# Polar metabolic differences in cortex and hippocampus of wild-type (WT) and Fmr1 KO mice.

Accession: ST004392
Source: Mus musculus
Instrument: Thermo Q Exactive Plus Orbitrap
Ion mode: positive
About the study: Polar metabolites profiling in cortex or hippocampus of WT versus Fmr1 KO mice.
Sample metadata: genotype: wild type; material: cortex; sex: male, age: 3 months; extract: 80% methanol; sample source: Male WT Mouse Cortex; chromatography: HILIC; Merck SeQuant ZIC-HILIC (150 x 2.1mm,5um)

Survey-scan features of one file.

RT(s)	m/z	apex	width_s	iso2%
177	203.139	9.6e4	77	-
177	271.143	6.1e4	43	-
177	167.107	5.6e4	17	-
179	123.045	4.5e5	22	-
179	120.102	1.4e5	17	-
179	558.560	1.1e5	20	-
179	326.207	7.5e4	22	-
180	119.086	4.6e5	38	-
180	948.326	1.1e5	11	-
180	344.181	8.8e4	46	-
182	172.112	3.8e5	19	-
182	120.066	1.4e5	11	-
182	261.121	9.1e4	9	-
182	113.071	9.1e4	30	-
182	212.164	8.7e4	16	-
182	97.065	6.7e4	12	-
182	108.045	4.9e4	26	-
183	119.060	5.2e5	19	-
183	79.042	2.3e5	22	-
185	168.069	3.9e5	9	-
185	435.167	2.6e5	10	-
185	154.050	1.8e5	22	-
185	105.045	1.7e5	23	-
185	79.022	1.4e5	22	-
185	551.279	1.1e5	12	-
185	244.154	8.4e4	49	-
186	123.011	3.5e5	19	-
186	191.085	1.7e5	20	-
186	81.053	1.5e5	17	-
186	169.134	1.3e5	7	-
186	183.095	1.2e5	22	-
186	316.284	1.0e5	40	-
186	193.095	6.1e4	42	-
187	123.042	5.4e5	7	-
187	119.086	5.0e5	6	-
187	167.093	3.5e5	19	-
187	102.128	1.7e5	106	-
187	172.146	7.3e4	46	-
187	112.076	6.5e4	43	-
187	357.213	6.3e4	32	-
189	159.113	3.4e5	56	-
189	105.954	3.4e5	9	-
189	72.081	2.9e5	66	-
189	224.914	2.4e5	9	-
189	110.072	2.0e5	40	-
189	236.028	2.0e5	10	-
189	280.036	1.4e5	6	-
189	159.075	1.4e5	24	-
189	123.033	1.1e5	7	-
189	98.060	1.1e5	12	-
189	198.112	9.2e4	9	-
189	199.108	7.8e4	16	-
190	125.071	1.7e5	62	-
190	120.081	1.1e5	30	-
190	138.055	1.0e5	35	-
190	188.092	6.8e4	19	-
190	732.552	6.2e4	32	-
190	223.108	5.1e4	16	-
190	183.101	4.4e4	42	-
192	144.065	4.4e5	40	-
192	204.123	7.1e4	32	-
192	95.086	6.9e4	22	-
192	174.149	6.6e4	22	-
192	195.088	5.8e4	43	-
192	187.096	5.0e4	28	-
192	136.112	4.8e4	23	-
192	298.274	4.3e4	17	-
193	148.043	2.3e5	14	-
193	232.168	7.0e4	42	-
193	163.075	6.6e4	39	-
193	175.131	5.3e4	41	-
193	118.082	4.8e4	33	-
193	164.107	3.3e4	14	-
195	161.092	3.1e5	29	-
195	193.108	1.5e5	29	-
195	168.138	3.4e4	13	-
196	92.037	5.0e5	197	-
196	194.154	4.7e4	13	-
196	155.107	4.1e4	22	-
198	159.157	1.1e5	51	-
198	235.080	6.7e4	25	-
198	222.116	5.2e4	17	-
198	257.149	4.6e4	19	-
198	209.069	3.6e4	14	-
199	198.055	5.1e4	16	-
199	156.077	4.8e4	17	-
199	153.102	4.2e4	30	-
199	171.142	3.8e4	12	-
200	285.334	6.8e4	45	-
200	663.453	5.9e4	30	-
200	566.550	4.8e4	35	-
200	294.145	4.8e4	28	-
200	550.628	4.6e4	7	-
200	258.243	4.0e4	16	-
202	250.051	5.8e5	84	-
202	176.038	5.6e5	46	-
202	382.041	1.4e5	12	-
202	115.050	8.6e4	16	-
202	152.057	5.9e4	39	-
202	137.071	5.4e4	25	-
202	229.236	4.8e4	46	-
202	120.089	4.7e4	38	-
202	146.009	4.7e4	9	-
202	186.222	4.2e4	22	-
202	127.062	3.6e4	10	-
203	383.217	8.8e4	53	-
203	99.044	5.3e4	33	-
203	92.058	4.3e4	16	-
203	197.165	4.3e4	15	-
203	369.428	3.8e4	10	-
203	208.133	3.6e4	20	-
203	201.123	3.4e4	9	-
203	169.097	3.1e4	13	-
205	212.085	8.9e4	36	-
205	260.160	8.0e4	12	-
205	118.083	4.6e4	22	-
205	128.082	4.4e4	12	-
205	242.175	4.0e4	17	-
206	278.038	3.6e5	6	-
206	284.331	3.0e5	74	-
206	234.133	2.2e5	56	-
206	435.167	1.9e5	9	-
206	411.094	1.6e5	6	-
206	236.028	1.6e5	6	-
206	192.138	1.5e5	53	-
206	423.130	1.5e5	9	-
206	290.074	1.4e5	13	-
206	313.176	1.2e5	101	-
206	252.109	1.1e5	28	-
206	413.092	8.6e4	9	-
206	381.120	7.9e4	10	-
206	167.074	7.9e4	22	-
206	173.115	7.7e4	15	-
206	292.072	7.0e4	15	-
206	393.297	6.6e4	16	-
206	528.514	6.2e4	13	-
206	101.116	5.4e4	30	-
206	458.384	5.1e4	10	-
206	149.074	4.9e4	10	-
206	285.200	4.5e4	13	-
206	166.123	4.3e4	25	-
206	138.128	4.2e4	15	-
206	125.082	3.5e4	13	-
206	167.154	3.5e4	20	-
208	530.530	5.4e5	12	-
208	168.069	4.8e5	6	-
208	105.954	3.3e5	22	-
208	74.072	2.8e5	6	-
208	409.271	2.2e5	6	-
208	369.084	1.6e5	9	-
208	277.199	1.3e5	45	-
208	212.105	9.9e4	9	-
208	340.393	9.5e4	91	-
208	338.341	9.3e4	38	-
208	204.087	7.3e4	39	-
208	126.091	6.9e4	38	-
208	276.096	6.8e4	15	-
208	120.056	6.6e4	22	-
208	470.420	6.5e4	17	-
208	141.091	6.5e4	48	-
208	215.094	5.9e4	56	-
208	218.211	4.8e4	16	-
208	163.087	4.4e4	17	-
208	256.300	4.1e4	30	-
208	150.091	4.0e4	19	-
208	240.232	3.9e4	9	-
208	231.149	3.9e4	12	-
208	141.102	3.8e4	19	-
208	124.112	3.5e4	7	-
209	189.123	1.3e5	81	-
209	253.216	5.1e4	35	-
209	280.263	4.3e4	19	-
209	454.155	3.3e4	23	-
211	233.151	6.3e4	39	-
211	358.233	4.3e4	19	-
212	155.082	3.7e4	12	-
213	550.628	5.0e4	13	-
213	325.143	4.5e4	15	-
213	222.112	4.3e4	17	-
215	134.081	1.9e5	23	-
215	106.087	1.2e5	28	-
215	272.078	1.0e5	40	-
215	146.027	9.2e4	30	-
215	154.061	9.1e4	33	-
215	173.081	6.4e4	49	-
215	81.070	5.7e4	41	-
215	290.269	4.8e4	38	-
215	178.115	4.1e4	25	-
215	97.065	4.1e4	22	-
216	142.086	1.6e5	42	-
216	107.086	3.8e4	17	-
218	145.986	3.0e5	12	-
218	240.102	1.7e5	29	-
218	234.185	7.2e4	35	-
218	85.051	5.7e4	39	-
218	206.154	4.2e4	14	-
218	536.165	3.7e4	13	-
219	102.055	1.1e5	61	-
219	85.029	9.4e4	39	-
219	130.123	6.2e4	51	-
